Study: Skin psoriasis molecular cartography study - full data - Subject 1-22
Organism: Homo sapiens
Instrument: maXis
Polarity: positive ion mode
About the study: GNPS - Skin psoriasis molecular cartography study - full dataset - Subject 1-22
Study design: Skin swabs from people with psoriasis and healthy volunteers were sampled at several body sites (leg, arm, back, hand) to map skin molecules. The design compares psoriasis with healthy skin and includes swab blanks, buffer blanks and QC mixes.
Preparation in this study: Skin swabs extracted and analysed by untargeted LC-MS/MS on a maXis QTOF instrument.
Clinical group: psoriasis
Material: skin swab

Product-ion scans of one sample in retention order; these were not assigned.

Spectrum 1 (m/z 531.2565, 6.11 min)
(107.0826, 7%);(125.0940, 8%);(155.1026, 8%);(173.1345, 6%);(178.1296, 8%);(185.1340, 6%)
(201.1676, 6%);(221.1286, 6%);(239.1001, 6%);(239.1441, 5%);(249.1375, 6%);(265.0989, 8%)
(277.1714, 7%);(291.1896, 6%);(295.2297, 9%);(299.2404, 6%);(304.1670, 7%);(309.2415, 8%)
(359.2176, 6%);(361.2376, 6%);(363.2532, 11%);(371.2368, 7%);(387.2108, 15%);(389.2581, 6%)
(411.3050, 18%);(413.2585, 7%);(427.3060, 15%);(433.3141, 6%);(443.2824, 7%);(451.3602, 11%)
(455.3253, 6%);(469.3594, 6%);(488.3484, 10%);(529.3148, 6%);(529.3477, 11%);(531.2590, 100%)

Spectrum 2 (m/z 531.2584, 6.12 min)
(89.0624, 12%);(95.0829, 6%);(121.1058, 8%);(131.0824, 5%);(133.0860, 11%);(145.1205, 16%)
(167.1053, 5%);(195.0932, 6%);(211.1404, 4%);(227.1259, 5%);(227.1687, 5%);(227.1978, 5%)
(232.1309, 6%);(239.0880, 5%);(239.1480, 4%);(259.1648, 5%);(283.1354, 4%);(283.1606, 5%)
(301.2163, 4%);(309.2066, 6%);(369.2170, 4%);(374.1654, 5%);(388.2118, 4%);(412.3174, 4%)
(428.3260, 4%);(436.3167, 4%);(437.3083, 5%);(451.3584, 9%);(452.3817, 10%);(453.3913, 5%)
(472.2147, 5%);(472.3329, 5%);(495.0339, 4%);(511.3734, 9%);(529.3494, 14%);(531.2559, 100%)

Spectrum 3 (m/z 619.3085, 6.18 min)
(81.0669, 1%);(123.0826, 2%);(133.0831, 2%);(177.1148, 4%);(221.1419, 3%);(227.9321, 2%)
(229.9214, 2%);(239.0939, 1%);(243.9531, 2%);(246.9200, 1%);(248.9186, 2%);(249.9329, 1%)
(249.9931, 2%);(268.9208, 2%);(287.9469, 2%);(309.9445, 2%);(311.9398, 2%);(321.2425, 2%)
(329.9549, 2%);(331.9499, 2%);(350.9447, 1%);(351.9601, 2%);(393.9733, 2%);(413.9814, 2%)
(415.9742, 2%);(438.3769, 2%);(455.9930, 2%);(477.9951, 2%);(499.3575, 5%);(500.3785, 3%)
(540.0047, 6%);(558.0131, 4%);(603.3923, 2%);(617.3659, 4%);(617.4227, 6%);(619.3088, 100%)

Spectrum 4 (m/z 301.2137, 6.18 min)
(139.1325, 28%);(174.9830, 48%);(205.1911, 54%);(249.2173, 57%);(255.2050, 82%);(265.2209, 77%)
(271.1684, 72%);(279.2223, 80%);(283.2178, 100%);(283.2465, 74%);(297.0600, 52%)

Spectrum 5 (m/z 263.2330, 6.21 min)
(97.0642, 26%);(109.1032, 28%);(129.0377, 16%);(136.1148, 23%);(161.1285, 18%);(176.1445, 17%)
(179.1728, 12%);(245.2254, 66%);(263.2350, 100%)

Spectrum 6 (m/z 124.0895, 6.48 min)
(97.0491, 10%);(124.0875, 100%)

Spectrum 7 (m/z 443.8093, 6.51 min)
(89.0596, 82%);(90.0695, 70%);(91.0646, 59%);(121.0670, 70%);(133.0879, 55%);(149.0925, 73%)
(153.0957, 100%);(171.0678, 62%);(177.1145, 100%);(205.0467, 86%);(213.0836, 53%);(214.2186, 64%)
(217.2020, 66%);(232.1332, 91%);(234.2012, 66%);(251.0836, 60%);(254.2168, 53%);(272.0892, 48%)
(289.1764, 60%);(291.2441, 76%);(309.2831, 77%);(311.2897, 87%);(312.2822, 67%);(315.1695, 50%)
(324.3327, 51%);(342.2401, 55%);(349.1948, 54%);(377.2328, 67%);(401.2692, 57%);(407.3192, 62%)
(425.3319, 50%);(428.3127, 52%);(431.3102, 53%);(437.2429, 51%);(441.2465, 50%)

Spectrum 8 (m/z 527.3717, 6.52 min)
(97.0631, 33%);(99.0405, 27%);(99.1205, 37%);(104.1058, 30%);(110.0692, 28%);(123.1235, 27%)
(125.0954, 33%);(133.0870, 34%);(171.1027, 30%);(175.1420, 38%);(177.1134, 27%);(185.1276, 29%)
(187.1470, 100%);(188.1509, 66%);(201.1679, 27%);(219.1398, 23%);(221.1866, 26%);(227.1269, 23%)
(239.1838, 23%);(247.1737, 55%);(251.1784, 53%);(263.2352, 28%);(283.2240, 23%);(289.0251, 23%)
(291.2170, 35%);(357.2255, 43%);(370.2361, 25%);(435.3360, 30%);(445.3375, 32%);(449.3409, 51%)
(465.2635, 27%);(467.3570, 47%);(509.3486, 42%);(509.4026, 28%);(525.3042, 41%);(525.3557, 35%)

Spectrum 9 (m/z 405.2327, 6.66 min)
(90.0638, 6%);(108.0899, 15%);(127.1467, 6%);(147.1101, 8%);(169.0811, 14%);(178.0784, 7%)
(205.1266, 7%);(233.1131, 8%);(239.1626, 10%);(241.1463, 7%);(247.1668, 5%);(257.2497, 9%)
(262.2305, 5%);(275.2486, 9%);(283.0194, 6%);(299.1980, 8%);(325.2699, 100%);(326.2793, 31%)
(370.2878, 5%);(371.1740, 7%);(372.3261, 8%);(403.0966, 8%);(403.2878, 9%);(405.2285, 4%)

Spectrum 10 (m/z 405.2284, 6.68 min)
(112.1148, 17%);(171.1349, 13%);(213.2155, 10%);(221.1412, 15%);(225.1655, 15%);(238.2263, 16%)
(257.2479, 19%);(261.2170, 8%);(263.9950, 9%);(270.0721, 17%);(325.2692, 100%);(326.2732, 35%)
(327.2810, 17%);(330.3942, 9%);(363.2043, 11%);(363.3139, 11%);(383.1844, 6%);(385.2642, 11%)
(390.9022, 5%);(405.2331, 8%)

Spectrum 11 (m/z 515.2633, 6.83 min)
(89.0579, 5%);(105.0693, 6%);(109.0273, 6%);(117.0972, 7%);(133.0811, 6%);(143.1003, 5%)
(157.0784, 7%);(161.1279, 5%);(171.1032, 6%);(175.1114, 5%);(177.1210, 5%);(195.1150, 6%)
(233.1664, 5%);(239.1489, 9%);(240.1507, 7%);(250.1926, 6%);(255.1998, 5%);(283.2744, 7%)
(285.2843, 6%);(287.1524, 5%);(312.2916, 6%);(325.1622, 6%);(333.1923, 8%);(347.2603, 5%)
(375.3170, 5%);(427.2541, 6%);(428.2737, 6%);(431.2597, 9%);(435.3695, 32%);(436.3661, 17%)
(452.3232, 5%);(455.3099, 7%);(458.3155, 6%);(513.2522, 7%);(513.3542, 34%);(515.2621, 100%)

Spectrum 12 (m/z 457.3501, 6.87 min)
(109.1040, 19%);(113.0584, 8%);(127.0779, 8%);(134.0610, 10%);(137.0942, 6%);(163.1166, 5%)
(203.1462, 4%);(213.1639, 6%);(217.1956, 3%);(219.1770, 7%);(229.1517, 2%);(233.1911, 6%)
(236.2094, 4%);(239.1647, 5%);(245.1428, 3%);(245.2291, 9%);(249.2146, 5%);(281.1646, 4%)
(281.2385, 2%);(282.2753, 5%);(293.2166, 5%);(308.2848, 4%);(311.2543, 6%);(396.3076, 4%)
(397.2145, 6%);(397.3114, 7%);(399.3173, 4%);(421.3491, 4%);(423.3358, 6%);(437.4157, 3%)
(439.3730, 6%);(440.7675, 4%);(441.3084, 3%);(455.2939, 4%);(455.3431, 4%);(457.3490, 100%)

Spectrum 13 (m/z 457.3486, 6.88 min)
(95.0832, 10%);(103.0475, 5%);(105.0676, 6%);(119.0918, 8%);(132.0986, 9%);(135.1153, 12%)
(151.1109, 4%);(154.1283, 10%);(161.1279, 7%);(165.0212, 9%);(173.0909, 4%);(175.1471, 8%)
(185.1311, 7%);(189.1276, 7%);(193.1213, 9%);(204.0898, 12%);(227.2078, 8%);(229.1467, 10%)
(233.1377, 8%);(237.1095, 4%);(241.1986, 7%);(245.2001, 7%);(261.0594, 5%);(263.2310, 10%)
(275.2261, 8%);(281.2436, 6%);(285.2353, 8%);(315.2266, 7%);(324.3315, 7%);(361.2308, 5%)
(392.3514, 6%);(419.2055, 5%);(437.2859, 6%);(438.3134, 5%);(441.3288, 7%);(457.3463, 100%)

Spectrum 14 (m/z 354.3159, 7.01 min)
(75.0282, 9%);(95.0903, 8%);(101.0623, 10%);(109.1000, 11%);(111.1144, 8%);(117.0715, 16%)
(121.0995, 13%);(149.0981, 7%);(165.1677, 6%);(187.1486, 13%);(193.1915, 4%);(220.1711, 4%)
(223.1763, 7%);(240.1762, 8%);(243.0652, 7%);(271.2462, 6%);(310.3041, 5%);(313.2916, 17%)
(314.2891, 12%);(331.3047, 100%);(332.3039, 17%);(335.2916, 13%);(339.1933, 5%);(349.3048, 6%)
(352.3225, 14%);(354.3174, 50%)

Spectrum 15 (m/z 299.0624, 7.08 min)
(101.0650, 10%);(170.1247, 9%);(177.1477, 11%);(191.1461, 13%);(214.0565, 7%);(223.1716, 6%)
(226.0436, 6%);(227.0359, 5%);(237.2224, 5%);(239.2343, 8%);(240.2280, 10%);(248.9895, 22%)
(256.1304, 2%);(256.2651, 53%);(257.2610, 45%);(258.2623, 16%);(266.0207, 6%);(279.2496, 15%)
(280.2286, 7%);(281.0498, 7%);(281.2340, 11%);(282.0370, 14%);(283.0327, 21%);(285.0186, 11%)
(297.2392, 9%);(299.0613, 100%)

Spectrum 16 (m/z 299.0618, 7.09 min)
(159.1356, 7%);(178.1670, 4%);(205.0083, 5%);(207.0349, 5%);(209.0336, 8%);(220.2059, 5%)
(226.0505, 7%);(234.9734, 6%);(239.2224, 4%);(241.0158, 5%);(248.9799, 3%);(250.9950, 7%)
(256.2688, 5%);(266.9967, 16%);(267.9974, 6%);(268.9903, 11%);(279.2285, 5%);(280.2265, 4%)
(280.9823, 4%);(281.0590, 11%);(283.0261, 19%);(284.0240, 8%);(285.0218, 3%);(286.0290, 4%)
(287.1751, 2%);(299.0605, 100%)

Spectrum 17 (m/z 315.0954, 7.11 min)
(111.1169, 5%);(225.0374, 5%);(249.9877, 7%);(257.2504, 8%);(267.0043, 13%);(268.0012, 11%)
(281.0504, 5%);(283.0281, 17%);(284.0355, 10%);(299.0634, 68%);(300.0625, 35%);(301.0580, 15%)
(302.0651, 6%);(313.2739, 100%)

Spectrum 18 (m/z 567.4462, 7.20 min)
(89.0609, 27%);(99.0440, 6%);(102.0665, 7%);(117.0931, 10%);(133.0845, 42%);(134.0919, 14%)
(135.0947, 6%);(141.1626, 6%);(175.1008, 7%);(177.1160, 30%);(178.1170, 9%);(191.1402, 12%)
(197.2325, 11%);(211.0863, 5%);(221.1363, 7%);(227.2003, 8%);(237.1310, 5%);(239.1522, 8%)
(241.2553, 6%);(265.1603, 15%);(267.2650, 5%);(282.2779, 11%);(283.2592, 9%);(285.2835, 20%)
(286.2823, 14%);(291.2180, 7%);(311.2941, 20%);(312.2914, 11%);(327.2072, 8%);(328.1660, 5%)
(329.3078, 15%);(371.2316, 33%);(383.3152, 10%);(427.3478, 5%);(565.3517, 12%);(567.4513, 100%)

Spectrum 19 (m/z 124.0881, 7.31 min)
(97.0648, 8%);(107.0603, 8%);(124.0866, 100%)

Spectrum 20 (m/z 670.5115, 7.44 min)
(133.0842, 4%);(283.2622, 100%);(284.2672, 18%);(653.4794, 5%);(654.4843, 4%);(670.5113, 35%)

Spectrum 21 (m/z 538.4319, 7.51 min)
(89.0617, 4%);(283.2625, 100%);(284.2664, 14%);(521.4082, 9%);(522.4111, 5%);(536.3306, 5%)
(538.4308, 14%)

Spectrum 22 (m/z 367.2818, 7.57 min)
(111.1166, 7%);(161.1281, 6%);(193.1234, 7%);(232.0630, 5%);(239.1725, 8%);(261.1132, 4%)
(266.1533, 5%);(295.1510, 7%);(315.1229, 5%);(321.2733, 2%);(333.2791, 4%);(337.1777, 4%)
(349.2268, 4%);(351.3026, 6%);(365.2664, 19%);(367.2851, 100%)

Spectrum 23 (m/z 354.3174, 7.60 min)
(77.0062, 16%);(97.0457, 7%);(99.0600, 6%);(111.1236, 13%);(113.0747, 5%);(121.0680, 5%)
(131.0894, 25%);(145.1047, 7%);(163.1114, 8%);(171.0998, 5%);(177.1342, 12%);(181.2011, 7%)
(189.1136, 13%);(202.2105, 5%);(227.2194, 4%);(253.2078, 7%);(263.2372, 6%);(269.2414, 7%)
(279.2396, 5%);(285.2668, 6%);(303.3097, 5%);(313.2927, 20%);(314.2910, 7%);(326.2086, 7%)
(331.3031, 100%);(331.3585, 6%);(332.1688, 4%);(332.3083, 42%);(333.2941, 6%);(335.1854, 6%)
(337.2970, 6%);(349.3177, 11%);(350.3299, 9%);(354.3141, 87%)

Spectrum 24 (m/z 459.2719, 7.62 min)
(95.0894, 4%);(97.1044, 3%);(101.1011, 5%);(124.0849, 3%);(127.0730, 2%);(135.1135, 4%)
(143.1087, 3%);(205.1977, 3%);(206.1500, 3%);(215.1757, 3%);(217.1971, 3%);(221.1371, 4%)
(227.1252, 3%);(263.0119, 3%);(265.1472, 3%);(273.1974, 4%);(291.1833, 3%);(298.0486, 2%)
(299.2345, 3%);(315.1578, 3%);(317.1683, 3%);(332.1532, 3%);(333.1326, 3%);(334.2543, 6%)
(398.3075, 3%);(423.3388, 4%);(441.3757, 4%);(442.3730, 3%);(443.1511, 3%);(443.3598, 5%)
(450.2260, 3%);(456.2782, 5%);(457.1001, 3%);(457.2914, 55%);(457.3820, 4%);(459.2717, 100%)

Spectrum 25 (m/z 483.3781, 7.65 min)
(107.0865, 2%);(119.0894, 5%);(123.1135, 3%);(125.0947, 3%);(135.0846, 2%);(166.0562, 2%)
(171.1021, 6%);(177.0920, 2%);(177.1220, 3%);(189.1094, 4%);(195.1025, 2%);(205.1988, 2%)
(207.0882, 4%);(209.1189, 2%);(209.1507, 3%);(221.1213, 2%);(221.1900, 4%);(239.1271, 3%)
(242.1714, 3%);(272.2543, 3%);(283.2549, 3%);(305.1710, 2%);(311.2833, 3%);(329.1890, 2%)
(340.2994, 2%);(355.3148, 2%);(357.2982, 2%);(365.2937, 2%);(373.1939, 2%);(409.2497, 3%)
(463.3826, 2%);(467.3668, 4%);(480.3340, 2%);(481.2687, 2%);(481.3582, 36%);(483.3770, 100%)

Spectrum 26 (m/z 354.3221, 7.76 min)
(99.0660, 9%);(103.0567, 9%);(108.0538, 7%);(109.1025, 6%);(111.0599, 8%);(113.0770, 9%)
(117.0712, 4%);(135.0810, 12%);(245.2254, 6%);(261.2255, 11%);(293.1714, 5%);(295.2811, 5%)
(313.2890, 5%);(331.3018, 100%);(333.3109, 6%);(349.3173, 16%)

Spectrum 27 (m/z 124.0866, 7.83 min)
(97.0792, 3%);(124.0855, 100%)

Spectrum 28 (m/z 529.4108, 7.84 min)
(80.9497, 4%);(109.1029, 4%);(115.0786, 4%);(123.1155, 3%);(127.0814, 3%);(146.1046, 3%)
(166.0915, 3%);(169.1531, 6%);(173.1320, 3%);(189.1695, 5%);(191.1781, 6%);(219.1678, 4%)
(227.0916, 4%);(227.1237, 5%);(233.1561, 5%);(236.1746, 5%);(247.1702, 3%);(259.1447, 3%)
(259.1603, 3%);(269.2240, 4%);(290.9849, 3%);(303.2312, 4%);(315.1739, 3%);(335.3078, 5%)
(350.4232, 3%);(355.2961, 3%);(408.3373, 3%);(449.3492, 6%);(467.3594, 8%);(482.9317, 3%)
(494.3949, 3%);(509.3789, 3%);(511.3970, 3%);(514.4019, 3%);(527.3575, 12%);(529.4060, 100%)

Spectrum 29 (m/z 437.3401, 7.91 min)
(133.0862, 9%);(137.1350, 8%);(149.0197, 9%);(149.1242, 10%);(192.1760, 4%);(203.1673, 2%)
(205.1512, 5%);(213.1244, 4%);(248.1538, 6%);(267.1508, 6%);(288.2703, 4%);(293.1532, 3%)
(293.2882, 6%);(336.2412, 6%);(347.1837, 6%);(391.3117, 4%);(397.0588, 2%);(401.3409, 5%)
(405.2972, 7%);(417.2935, 5%);(419.3692, 5%);(435.1649, 5%);(435.2260, 4%);(435.2693, 8%)
(435.3081, 15%);(437.3434, 100%)

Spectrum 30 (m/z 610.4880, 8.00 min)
(311.2946, 100%);(312.2951, 21%);(593.4567, 9%);(610.4868, 26%)

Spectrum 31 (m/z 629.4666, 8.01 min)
(175.0992, 45%);(189.1133, 19%);(201.1646, 20%);(213.1114, 25%);(224.0628, 28%);(225.0359, 28%)
(227.1243, 43%);(245.1360, 63%);(251.9775, 20%);(263.1998, 21%);(267.0019, 20%);(267.2795, 18%)
(281.0532, 21%);(287.2016, 22%);(297.3152, 19%);(299.0634, 19%);(300.0602, 23%);(313.2718, 22%)
(314.2771, 20%);(355.0659, 32%);(355.2112, 58%);(357.0608, 30%);(357.2135, 19%);(371.0958, 100%)
(372.0993, 60%);(373.2189, 45%);(441.3558, 32%);(441.3856, 19%);(481.3504, 20%);(483.3763, 44%)
(485.3800, 21%);(609.4561, 23%);(611.4526, 42%);(612.4558, 28%);(613.4606, 33%);(627.4259, 43%)

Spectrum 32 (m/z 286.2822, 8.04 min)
(95.0867, 48%);(97.0635, 51%);(97.1042, 54%);(103.0810, 35%);(109.1009, 84%);(117.0889, 100%)
(121.1050, 80%);(125.0994, 46%);(153.1266, 61%);(159.1337, 67%);(167.1433, 54%);(177.1468, 42%)
(181.1605, 56%);(199.2053, 39%);(201.1847, 28%);(205.1765, 41%);(215.2083, 75%);(216.1796, 40%)
(216.2013, 38%);(219.2063, 36%);(225.0864, 27%);(241.1468, 52%);(247.2266, 34%);(251.0897, 60%)
(265.2597, 55%);(267.0958, 30%)

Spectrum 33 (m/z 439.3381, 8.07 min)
(84.1054, 1%);(107.0884, 3%);(109.1005, 5%);(139.1515, 1%);(181.1273, 2%);(182.1260, 3%)
(205.1914, 2%);(211.7825, 1%);(217.2034, 2%);(219.1718, 1%);(221.1948, 2%);(227.1819, 2%)
(232.1174, 2%);(241.1445, 1%);(249.1800, 2%);(273.2271, 2%);(276.0817, 1%);(291.2275, 2%)
(294.0734, 1%);(316.1368, 1%);(337.1322, 1%);(338.2980, 2%);(341.2988, 2%);(354.3328, 2%)
(357.3274, 1%);(359.2414, 1%);(379.3299, 1%);(405.3327, 2%);(423.3549, 1%);(423.3796, 2%)
(437.2261, 1%);(437.2803, 2%);(437.3401, 14%);(437.4072, 1%);(437.6542, 1%);(439.3395, 100%)

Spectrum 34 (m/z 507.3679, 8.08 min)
(97.1051, 1%);(125.0941, 2%);(155.0703, 4%);(165.0943, 2%);(183.0600, 3%);(195.0927, 6%)
(205.1207, 1%);(217.1819, 3%);(223.1310, 2%);(233.1768, 4%);(240.8025, 3%);(241.1066, 2%)
(251.1312, 5%);(253.1437, 2%);(295.2279, 3%);(311.2949, 16%);(313.2919, 2%);(316.2790, 1%)
(339.2466, 2%);(349.1995, 3%);(365.3404, 2%);(395.2676, 2%);(431.3575, 1%);(449.3172, 1%)
(459.1678, 2%);(463.3889, 2%);(469.4049, 2%);(487.3691, 1%);(492.3114, 2%);(493.2769, 2%)
(495.8198, 2%);(504.3717, 2%);(504.4255, 2%);(505.2584, 2%);(505.4167, 5%);(507.3631, 100%)

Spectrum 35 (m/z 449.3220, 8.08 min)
(97.0665, 27%);(110.0627, 16%);(188.1445, 18%);(196.1214, 13%);(206.1559, 13%);(215.1403, 12%)
(228.9622, 19%);(251.0465, 12%);(287.2676, 10%);(295.1866, 12%);(298.3507, 21%);(319.9098, 11%)
(367.2508, 12%);(394.3547, 18%);(401.3407, 10%);(415.3600, 19%);(433.3904, 6%);(447.3029, 11%)
(447.3457, 17%);(449.3169, 100%)

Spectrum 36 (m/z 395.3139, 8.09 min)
(97.0993, 14%);(111.0406, 16%);(137.1361, 14%);(160.1145, 9%);(167.1998, 10%);(169.1212, 14%)
(179.1024, 14%);(191.1363, 11%);(199.1513, 22%);(201.1630, 11%);(211.0937, 12%);(217.0620, 14%)
(221.0415, 9%);(226.1789, 14%);(235.1387, 7%);(260.1299, 5%);(290.2915, 9%);(321.1497, 8%)
(321.2425, 14%);(334.3203, 14%);(337.1804, 13%);(337.2061, 11%);(343.1510, 28%);(343.2292, 9%)
(352.1989, 7%);(362.3125, 12%);(378.1158, 10%);(393.1456, 6%);(393.3393, 6%);(395.3155, 100%)

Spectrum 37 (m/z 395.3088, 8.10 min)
(101.0593, 8%);(105.0794, 3%);(107.0936, 11%);(141.0914, 2%);(167.0333, 6%);(185.0509, 8%)
(229.1881, 6%);(237.1397, 6%);(241.1977, 7%);(253.1894, 7%);(282.2828, 2%);(287.1033, 4%)
(309.2038, 4%);(319.1650, 5%);(336.0217, 2%);(350.1448, 5%);(353.2838, 10%);(367.4281, 5%)
(371.8693, 2%);(380.3400, 5%);(393.2009, 7%);(393.2945, 6%);(395.3118, 100%)

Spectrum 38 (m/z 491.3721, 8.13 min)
(101.0587, 7%);(109.0616, 9%);(127.1123, 8%);(167.1006, 8%);(177.0656, 5%);(177.1159, 8%)
(178.0921, 7%);(179.1002, 8%);(189.0934, 10%);(199.0639, 11%);(201.1609, 7%);(210.1482, 7%)
(234.1127, 7%);(235.1324, 47%);(236.1325, 19%);(242.1573, 6%);(280.2397, 5%);(307.1094, 8%)
(307.2394, 5%);(311.2901, 6%);(321.2387, 6%);(329.2598, 8%);(354.0140, 6%);(415.3476, 6%)
(434.2998, 6%);(455.3268, 10%);(455.3771, 6%);(457.3664, 9%);(459.0009, 4%);(473.3739, 6%)
(475.3665, 6%);(477.2983, 5%);(489.3433, 15%);(489.3712, 17%);(489.4184, 8%);(491.3774, 100%)

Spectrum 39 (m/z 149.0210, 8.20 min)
(121.9869, 4%);(149.0234, 100%)

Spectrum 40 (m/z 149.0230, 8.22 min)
(121.0285, 7%);(149.0231, 100%)
